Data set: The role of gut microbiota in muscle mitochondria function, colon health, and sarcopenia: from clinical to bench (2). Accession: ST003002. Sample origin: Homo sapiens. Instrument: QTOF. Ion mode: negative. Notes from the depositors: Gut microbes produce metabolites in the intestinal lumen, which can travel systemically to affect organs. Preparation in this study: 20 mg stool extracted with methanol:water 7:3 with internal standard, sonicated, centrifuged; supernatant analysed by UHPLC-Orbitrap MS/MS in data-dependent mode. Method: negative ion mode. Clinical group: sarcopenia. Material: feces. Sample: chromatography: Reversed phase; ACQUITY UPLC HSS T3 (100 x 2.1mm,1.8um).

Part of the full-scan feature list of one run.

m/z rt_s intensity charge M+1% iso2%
103.921 100 1.1e3 - - -
297.155 101 6.5e2 - - -
244.130 101 5.1e2 - - -
276.055 101 6.5e2 - - -
457.191 101 5.3e2 - - -
258.145 102 5.1e2 - - -
264.051 102 4.6e2 - - -
333.131 102 3.4e2 - - -
321.039 102 7.2e2 - - -
261.977 102 5.3e2 - - -
302.065 102 5.0e2 - - -
134.047 102 5.0e2 - - -
94.031 102 4.2e2 - - -
237.933 102 4.1e2 - - -
193.816 102 3.7e2 - - -
326.109 102 3.0e2 - - -
390.954 102 2.8e2 - - -
153.017 103 1.0e3 - - -
315.988 103 9.5e2 - - -
201.124 103 9.3e2 - - -
282.918 103 6.1e2 - - -
259.894 103 4.9e2 - - -
229.003 103 4.7e2 - - -
185.875 103 3.3e2 - - -
114.056 103 2.4e2 - - -
266.950 103 6.9e2 - - -
183.879 103 5.1e2 - - -
139.889 103 4.9e2 - - -
253.904 103 4.1e2 - - -
301.025 103 4.0e2 - - -
351.964 103 3.4e2 - - -
133.015 103 2.6e2 - - -
231.978 104 1.2e3 - - -
250.984 104 1.2e3 - - -
220.930 104 9.0e2 - - -
285.059 104 6.2e2 - - -
188.993 104 4.6e2 - - -
185.962 104 4.4e2 - - -
187.108 104 1.0e3 - - -
216.012 104 1.0e3 - - -
